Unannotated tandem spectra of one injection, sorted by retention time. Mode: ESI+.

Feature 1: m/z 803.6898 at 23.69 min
184.0651	100
185.0756	22
186.1004	6
784.7199	12
785.7493	16

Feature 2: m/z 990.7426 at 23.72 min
648.6608	46
665.6722	6
666.6821	15
743.7682	6
805.6266	6
810.6611	6
823.6196	78
824.4930	17
828.6314	5
836.8907	5
837.7478	6
843.0524	8
851.7590	8
872.5214	5
887.5735	14
905.7542	12
908.6695	37
922.8353	9
930.6419	6
931.6956	6
972.6992	100
973.6675	7

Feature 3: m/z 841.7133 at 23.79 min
184.0413	100
656.6616	8
700.7618	9
717.6790	7
781.7209	8
782.6780	28
783.7300	8
794.6973	2
823.7791	16

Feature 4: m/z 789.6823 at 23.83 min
184.0334	100
185.0421	3
604.5356	10
627.6671	2
647.6597	3
648.6246	33
665.5728	3
666.6608	8
746.6103	3
771.6626	10

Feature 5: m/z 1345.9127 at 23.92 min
277.7709	4
522.3021	4
547.5291	19
795.6600	4
797.1172	9
798.4924	15
822.4498	9
823.5068	5
824.4401	4
825.3654	8
883.7642	5
996.8374	40
997.7589	100
998.3690	10
1202.7795	8
1242.8307	8
1247.8789	4
1264.0586	4
1285.9021	5
1327.3350	4
1327.9924	7
1335.4851	9

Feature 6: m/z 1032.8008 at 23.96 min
252.2684	8
264.2683	100
282.2783	12
368.3917	2
602.6221	4
614.6243	10
616.6440	2
632.6334	29
956.7405	3

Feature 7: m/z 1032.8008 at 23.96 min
614.6303	2
632.6656	61
650.6688	14
794.7461	3
812.6485	2
956.7902	100
974.7147	28

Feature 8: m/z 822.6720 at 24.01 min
184.0433	100
548.5314	4

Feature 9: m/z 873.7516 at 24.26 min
184.0733	100
185.0769	30
186.0778	15
274.9698	4

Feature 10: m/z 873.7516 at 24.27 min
184.0006	8
506.3386	3
598.3486	2
599.5040	8
600.5504	4
635.3155	3
688.6400	8
711.7252	3
733.6078	100
751.7313	5
797.7587	5
813.8183	3
814.6611	5
815.5942	10
830.5142	2
831.6442	96
854.9949	2
855.8945	4
856.6351	3

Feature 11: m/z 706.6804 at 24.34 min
184.1154	7
453.2383	5
454.2702	14
455.2139	2
579.3863	30
580.4044	100
581.4822	14
630.7035	32
643.6285	3
648.5859	40
650.2812	2
688.6573	9
689.5723	5

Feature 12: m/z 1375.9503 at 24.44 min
523.8250	13
547.5096	44
548.7708	42
555.2744	30
567.3364	34
577.5762	62
579.5154	19
781.8143	28
810.8263	28
824.4011	13
826.2419	13
829.4490	25
854.2516	18
976.9978	18
1010.7474	23
1121.0415	32
1172.8436	100
1287.0698	24
1357.0641	15
1358.1074	31
1359.0299	27
1359.9570	43

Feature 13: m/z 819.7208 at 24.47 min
183.9953	100
184.9821	27
186.0060	10
801.8057	10

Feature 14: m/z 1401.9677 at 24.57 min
551.4136	38
565.0928	30
575.3351	100
576.4620	46
577.4724	40
593.2622	50
603.8893	28
753.6726	42
755.4924	51
808.4366	35
821.3960	37
822.4209	37
826.2933	46
827.5441	30
849.4491	53
852.4696	49
853.6488	36
854.4702	29
863.5334	91
875.7137	40
1145.7013	75
1385.0189	39

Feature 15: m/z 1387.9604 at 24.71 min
565.3577	37
593.1546	35
793.3553	44
812.3442	72
813.6842	31
821.7042	67
822.8058	33
835.9463	47
837.8730	80
844.1324	51
849.7050	33
850.3970	31
851.5857	100
852.6628	65
853.6818	59
877.6497	59
878.7809	46
1159.7362	47
1302.9264	56
1328.1208	59
1344.9047	34
1370.1622	74

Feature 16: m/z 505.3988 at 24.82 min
252.9800	5
259.2791	5
329.2413	4
352.6586	4
359.3691	6
385.2334	4
405.3639	5
428.4061	4
429.2066	5
445.2226	7
447.2803	13
449.4749	10
461.5345	6
467.4507	4
469.5177	19
471.4570	5
478.3931	4
486.5234	18
487.4411	100
488.4296	10
496.8060	12
497.8614	5

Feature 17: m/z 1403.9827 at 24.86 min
547.5862	18
575.5630	59
576.5745	100
577.5182	17
604.7338	7
605.4743	14
823.5168	9
825.0897	7
836.5936	13
850.5873	29
852.7087	9
855.7972	23
857.4497	17
858.5917	6
883.4712	19
1134.6871	7
1184.8872	7
1217.8070	31
1310.1450	29
1351.1310	15
1358.9387	7
1367.9937	12

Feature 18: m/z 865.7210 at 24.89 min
111.9636	5
146.9813	9
150.0604	5
161.8450	5
183.8844	6
184.0733	14
194.1309	5
209.9948	5
220.9566	5
283.1151	5
287.2011	6
375.0967	5
588.4216	6
642.5606	5
682.6476	100
805.0338	6
806.6406	44
854.1044	5

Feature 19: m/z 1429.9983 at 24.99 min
548.8762	31
565.8500	22
571.2151	27
576.5670	44
578.0825	23
601.7277	22
602.5194	44
809.4564	22
822.4633	21
835.8871	23
837.5562	100
848.3663	21
850.2670	26
851.4028	32
852.4515	27
853.6851	84
855.6207	42
863.4817	31
867.3811	28
877.7469	28
1175.9612	47
1430.0023	66

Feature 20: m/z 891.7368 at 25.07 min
132.8538	16
283.9073	17
313.8815	15
348.1173	14
415.1123	18
597.4730	19
609.4429	51
637.4730	21
702.8505	18
708.6621	100
719.6171	17
816.3080	17
832.6506	32

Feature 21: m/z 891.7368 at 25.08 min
575.5624	11
576.5649	17
591.5458	7
592.5421	27
594.6140	7
597.5897	35
609.4847	56
610.4229	15
611.4440	9
619.5031	9
620.5967	14
625.5858	9
635.5201	8
637.4736	25
703.9333	7
804.7672	7
806.6140	7
809.6339	12
832.6463	100
833.7705	12
873.9089	7
874.6763	9

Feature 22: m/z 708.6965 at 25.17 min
574.7324	2
632.0176	7
632.6643	74
648.6197	4
650.6260	100
652.7006	2
663.6844	3
673.7751	3
689.7510	2
690.7264	16
691.6929	4

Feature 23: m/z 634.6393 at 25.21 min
252.2689	10
253.2721	12
254.2750	4
264.2686	77
265.2719	100
266.2742	28
282.2792	20
283.2827	25
284.2848	7
368.3889	5
369.3924	4
616.6348	11
634.6428	7

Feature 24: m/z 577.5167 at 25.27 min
121.0477	4
123.1020	4
135.0516	9
137.0838	5
149.0419	6
151.1139	5
163.1114	5
165.2086	5
219.2592	3
237.1862	15
238.2060	11
239.2000	21
247.2015	13
248.2014	3
265.2199	62
266.2057	16
321.2600	22
322.2784	7
502.4813	8
503.4762	12
559.6088	3
577.5239	100

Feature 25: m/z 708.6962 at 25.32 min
184.0498	6
311.2488	19
325.3494	13
339.4135	8
341.2816	30
409.4872	13
421.3864	4
423.3495	20
437.4163	27
438.5331	5
449.5345	5
611.0775	5
632.5366	51
633.1382	8
649.4276	9
650.7218	100
663.5226	8
665.8213	4
673.6508	52
690.5397	37
691.6404	59
692.5218	4

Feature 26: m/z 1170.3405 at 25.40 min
369.3340	33
505.0582	27
518.3948	31
622.2687	38
837.8830	37
887.5124	15
902.6569	40
919.9649	26
921.6318	98
1007.5293	26
1017.8788	38
1038.8070	13
1103.1511	100
1113.8308	33
1120.0007	49
1134.8813	80
1153.1748	42
1154.0299	97

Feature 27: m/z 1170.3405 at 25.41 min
448.2974	33
458.4270	60
568.7878	40
742.7534	21
754.1572	73
779.8579	35
835.5905	42
867.7520	40
882.9876	61
959.7278	27
1070.2686	27
1079.5806	22
1085.7267	85
1088.0312	90
1109.0959	39
1110.3801	21
1111.8398	58
1113.9292	100
1115.1844	42
1123.0143	59
1150.7733	35
1152.2167	79

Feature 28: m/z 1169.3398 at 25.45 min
407.4474	14
835.5013	39
859.4334	18
891.6431	21
903.8930	18
914.3688	17
915.8664	22
956.6935	21
1015.7980	23
1030.6512	12
1035.7134	17
1082.3999	13
1084.8934	17
1088.7677	12
1113.7734	98
1123.1014	20
1124.8477	27
1132.5485	17
1136.1174	14
1136.9644	34
1151.0350	57
1151.7710	100

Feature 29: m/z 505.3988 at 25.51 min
135.1254	8
159.0485	6
253.0433	10
312.9763	9
339.2386	10
349.3568	7
401.2826	7
421.2220	13
423.3033	12
438.0613	9
445.3011	19
446.3382	17
447.3408	17
459.5011	10
461.4250	11
463.3756	8
469.3698	9
486.5902	18
487.4767	100
488.0811	18
488.8676	17
496.7250	20

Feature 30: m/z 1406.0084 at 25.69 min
577.4037	39
585.0361	31
743.2108	32
759.2532	23
813.4590	30
827.5148	48
828.4989	36
854.5469	37
1041.9913	24
1058.0779	31
1072.0159	40
1320.2125	41
1320.9639	23
1337.9207	28
1345.2861	24
1347.8955	39
1348.7058	68
1356.1239	44
1358.3406	28
1360.7318	51
1366.6415	100
1379.3744	33

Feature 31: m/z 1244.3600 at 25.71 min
369.2705	17
415.3505	14
506.2722	20
524.1863	26
621.3046	14
771.7098	25
819.4815	12
837.8158	46
864.5776	14
896.8766	17
897.9208	69
903.7179	27
917.6633	44
924.4916	28
933.3569	23
990.1236	11
1073.5687	18
1076.9691	13
1186.7649	11
1210.2175	23
1227.1555	100
1228.0431	60

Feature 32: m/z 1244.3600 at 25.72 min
343.1885	9
620.9529	8
658.5793	7
895.2426	9
896.6801	7
897.5961	6
903.6693	7
905.6150	21
923.7354	16
934.8303	12
979.5115	7
1076.1158	10
1101.8004	11
1156.9777	20
1159.3578	8
1183.8477	8
1185.1487	10
1186.0740	10
1196.8376	9
1206.9434	8
1226.0758	100
1226.9692	35

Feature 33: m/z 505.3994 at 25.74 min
149.1003	8
223.2502	8
253.1446	7
283.1816	17
329.3367	7
344.8647	6
407.4082	9
417.4315	17
420.3294	7
421.3933	9
424.3238	7
445.1419	16
446.1202	9
447.2036	26
463.2681	9
469.4352	10
478.4658	7
487.4709	100
488.4479	20
496.0066	7
496.9602	11
497.5670	6

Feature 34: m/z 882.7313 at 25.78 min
197.0172	100
203.2132	2
205.0927	2
217.1395	3
231.1341	3
237.0369	7
327.2897	3
395.4102	3
409.3261	2
463.4956	3
477.5237	3
531.5560	3
545.6121	3
579.5169	2
599.6266	4
601.5389	2
613.6482	3
681.6271	34
783.5519	3
865.6805	49
882.7182	12

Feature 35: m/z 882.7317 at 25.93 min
191.1928	3
197.0435	100
217.1902	4
237.1466	8
259.2077	5
273.2462	4
341.3932	4
401.2859	3
409.2554	3
463.4988	5
531.5616	3
545.5848	3
555.4518	6
579.5856	3
599.7651	3
601.4714	6
681.6060	36
715.5990	3
797.7506	15
822.7992	5
864.8394	4
865.7784	49

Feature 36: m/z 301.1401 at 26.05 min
105.9758	3
133.9168	22
173.1805	8
213.2066	21
219.1822	15
241.2663	8
242.1977	27
243.1104	26
245.1804	48
257.1346	5
259.2616	24
283.1049	100

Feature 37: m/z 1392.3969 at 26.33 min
547.3690	18
566.1649	11
826.3844	12
829.5488	12
847.5588	11
848.6309	11
855.5597	14
926.4539	16
1059.9109	14
1086.3824	18
1166.9730	11
1243.8927	17
1262.1417	15
1280.0359	26
1307.9680	30
1308.6801	19
1325.1420	21
1333.1516	35
1333.8053	17
1351.2233	35
1375.0580	100
1376.9073	11

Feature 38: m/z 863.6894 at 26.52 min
197.0746	100
543.5749	7
577.5820	8
611.6906	14
645.5449	7
653.7412	13
665.7045	9
667.6450	27
671.6548	9
679.6922	13
685.5878	7
699.6171	7
713.5484	12
725.6821	7
739.7074	11
753.6652	11
767.6906	11
781.8210	25
807.7365	7
831.7300	43
832.7136	19
845.7308	31

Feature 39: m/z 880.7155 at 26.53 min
197.1082	5
293.2939	4
311.3522	7
313.3681	4
533.5577	7
535.5128	100
545.5194	4
559.5225	8
571.5847	6
579.5372	2
607.6675	3
609.6272	9
611.6754	4
613.5289	2
621.6920	5
623.5577	3
625.6183	4
635.6515	4
793.6596	3
798.7022	23
845.8393	7
863.7333	51

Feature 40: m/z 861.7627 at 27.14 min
537.5063	11
547.5745	10
548.4952	24
550.5324	18
551.6096	23
552.4761	10
561.5711	33
562.5137	42
563.5612	27
564.6119	46
573.5488	13
574.6097	30
575.4532	19
576.5851	37
589.6388	35
590.5339	78
592.5873	17
601.5551	10
602.5702	24
826.7244	12
844.8212	100
861.7560	20

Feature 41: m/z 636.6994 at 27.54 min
324.3704	18
618.7299	100
619.7409	30

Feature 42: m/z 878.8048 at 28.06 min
550.5491	3
551.5599	5
552.5720	9
553.6337	8
575.5348	4
576.5698	15
577.5991	43
578.6017	100
579.5584	99
580.5894	8
581.5558	8
603.5784	10
604.5833	39
605.5832	50
606.6014	16
607.6034	21
861.2512	4
861.8724	24

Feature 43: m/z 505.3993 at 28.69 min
165.0435	9
252.9263	18
269.0514	16
290.2055	9
321.2648	9
354.8506	10
377.1201	9
392.9609	7
431.3123	8
445.1699	7
447.3255	21
449.4469	16
461.3933	10
463.1640	28
469.1579	8
470.4703	12
478.3304	16
487.4958	76
488.4193	27
489.2979	15
497.0246	18
505.4024	100

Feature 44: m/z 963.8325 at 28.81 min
569.4283	4
571.4586	3
597.4457	12
598.4459	3
599.4948	5
625.5056	9
626.5225	3
627.4937	2
653.5544	5
659.5836	3
679.5832	2
681.5805	30
682.5670	9
683.6789	2
687.6243	2
707.5784	8
708.6503	3
709.6017	16
710.5967	5
735.6151	1
945.7894	1
963.8310	100

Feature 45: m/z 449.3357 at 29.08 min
99.0038	23
141.1118	54
142.1373	61
143.0883	10
150.0249	13
151.1535	9
249.2095	8
289.1422	39
290.1782	100
291.1873	84
307.2378	11
308.1723	43
309.1914	11
337.1541	8
361.4399	9
364.1733	14
389.2859	11
391.3882	19
407.0221	8
413.8233	8
431.4992	47
432.3019	21

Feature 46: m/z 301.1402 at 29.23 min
134.9867	25
137.1820	40
145.0301	13
157.0845	4
188.9468	56
201.2110	17
219.1939	8
233.1248	11
240.1174	26
242.0563	23
243.3042	12
245.0550	100
259.2332	9
283.1202	76

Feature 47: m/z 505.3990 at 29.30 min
165.1510	19
179.1676	17
283.1768	13
333.3781	20
347.3536	15
417.2141	18
421.0807	51
431.4080	26
435.4645	24
445.4455	28
446.2190	52
447.3190	56
448.1946	38
449.3752	13
463.1294	31
464.3965	15
475.2470	15
477.8352	19
487.4384	100
488.2443	40
493.0840	17
497.1040	27

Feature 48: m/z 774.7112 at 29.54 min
91.8670	8
93.0154	9
158.1528	9
184.0732	100
321.2354	8
335.0682	9
563.2656	9
580.9269	10
599.6272	8
619.9957	9
628.7906	9

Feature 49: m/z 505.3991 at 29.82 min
221.2231	16
329.3078	15
330.2549	13
343.1485	22
350.2488	13
385.3362	16
388.8585	12
395.1881	15
399.2557	15
421.4494	12
423.1121	55
424.0893	28
431.3336	32
437.3660	90
445.3432	66
447.0339	100
447.7200	16
448.4038	23
469.2263	35
488.5441	61
489.3212	27
496.9794	31

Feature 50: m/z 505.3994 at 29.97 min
147.1344	15
244.0136	19
247.1010	13
253.2388	15
361.1240	17
376.7605	12
385.3823	26
421.2806	14
423.3159	70
437.0797	81
437.8381	20
445.4067	15
446.6970	26
447.3006	76
448.3348	23
449.3260	14
463.2155	74
487.4706	100
488.3543	18
489.1711	13
496.9457	21
497.6063	12

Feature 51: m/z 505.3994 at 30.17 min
175.1825	9
211.0651	10
252.9742	9
355.6749	14
363.1638	12
369.0323	10
372.4079	14
420.2056	12
421.1867	31
422.9931	21
437.1524	26
438.2094	16
442.1294	10
445.1108	28
446.9622	100
448.1849	16
463.1072	30
464.0815	14
465.0851	17
467.2945	17
487.3385	50
488.2251	22

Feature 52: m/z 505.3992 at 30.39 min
312.0082	29
341.0300	25
344.0943	17
356.1057	20
371.1337	25
373.2055	22
419.2563	51
420.2557	26
422.9812	29
424.0001	27
424.9907	19
428.8553	36
435.2440	21
437.0363	74
438.1642	32
445.2628	42
446.4589	25
447.1709	62
463.0516	33
487.4801	100
488.5629	66
497.0632	23

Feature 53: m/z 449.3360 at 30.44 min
99.1122	40
141.1117	90
142.1448	85
287.8067	12
289.0332	14
290.1365	83
291.1800	100
298.9427	12
308.2466	24
309.1992	34
343.1611	16
362.9682	19
367.0141	49
377.3848	12
380.9052	69
389.1552	13
390.2328	14
391.1237	16
392.2520	18
405.3004	16
431.2739	51
432.4677	13

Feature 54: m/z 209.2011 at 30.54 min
124.1425	6
126.1443	6
148.9970	100
151.0704	5
153.1421	10
167.0530	41
182.1583	75
190.0128	3
191.0486	91
192.2134	4

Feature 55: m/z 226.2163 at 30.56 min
136.9088	5
141.1573	33
154.1756	31
155.1584	28
159.0134	11
164.1575	3
166.0973	100
167.1204	48
168.1378	15
169.0857	3
180.1861	9
184.0903	3
193.0897	5
194.2230	12
208.1468	52
209.2206	24

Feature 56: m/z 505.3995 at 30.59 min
157.1053	18
253.2106	44
353.6970	14
355.0054	20
369.2300	32
374.1476	17
379.9023	23
420.0707	21
423.1964	100
424.1386	17
425.6559	15
437.3310	53
446.4005	17
447.2001	99
469.5384	13
470.3616	12
478.5091	22
481.1574	17
486.5756	18
488.3770	47
496.7628	78
497.5110	13

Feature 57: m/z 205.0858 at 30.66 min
145.9821	38
146.9116	37
159.9985	100
162.1276	46

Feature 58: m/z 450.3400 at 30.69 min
142.1465	5
143.1633	7
287.1047	3
288.1017	3
291.2997	10
301.2014	23
303.1694	3
361.2029	3
365.1780	8
366.1395	4
368.2080	13
369.2031	48
381.7504	4
383.1867	100
389.1853	3
391.3984	8
392.2837	12
393.0732	14
410.0871	5
414.4442	5
432.2305	19
433.3726	17

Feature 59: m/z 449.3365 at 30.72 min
99.1194	25
100.1138	13
141.1608	100
142.1497	80
285.1389	19
289.1768	54
290.1152	97
291.1515	83
307.1890	19
308.0710	13
309.1782	42
343.1435	14
363.9703	21
367.0992	55
381.0305	64
391.1696	14
392.3725	18
404.4844	18
405.1992	13
413.3631	14
431.4483	55
432.2634	39

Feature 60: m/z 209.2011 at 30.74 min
124.1135	4
139.0861	83
148.9904	100
149.9836	4
151.1722	2
153.1917	8
166.9654	51
190.9894	93
192.1965	5

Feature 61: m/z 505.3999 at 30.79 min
241.0547	12
335.3161	11
341.1349	15
348.3441	13
355.2000	18
369.1506	18
371.1566	15
420.1004	19
421.2958	23
423.1971	33
429.3753	12
431.3275	11
437.2581	40
446.4919	25
447.2642	100
448.1552	35
463.1883	32
469.5526	13
479.8451	20
487.4084	28
488.2340	29
496.8445	55

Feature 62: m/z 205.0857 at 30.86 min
124.9163	22
145.9827	36
146.9113	36
155.0549	20
159.9982	100
162.1275	37

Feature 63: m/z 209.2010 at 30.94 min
59.0863	4
122.0992	2
124.1628	3
126.1472	6
139.0791	100
149.0091	77
150.0179	4
151.1824	5
153.1965	7
167.0182	40
167.9310	4
173.2001	4
182.1216	89
182.8968	2
190.0241	4
191.0999	92
192.1631	4
206.2545	3

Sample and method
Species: Homo sapiens
MS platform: LTQ Orbitrap Velos
Material: cultured cells (lipid extract)
Time: 48 h post infection
Treatment: mock infection
Method: positive ion mode lipidomics, LC-MS/MS
Strain: Huh7 cell line
Title: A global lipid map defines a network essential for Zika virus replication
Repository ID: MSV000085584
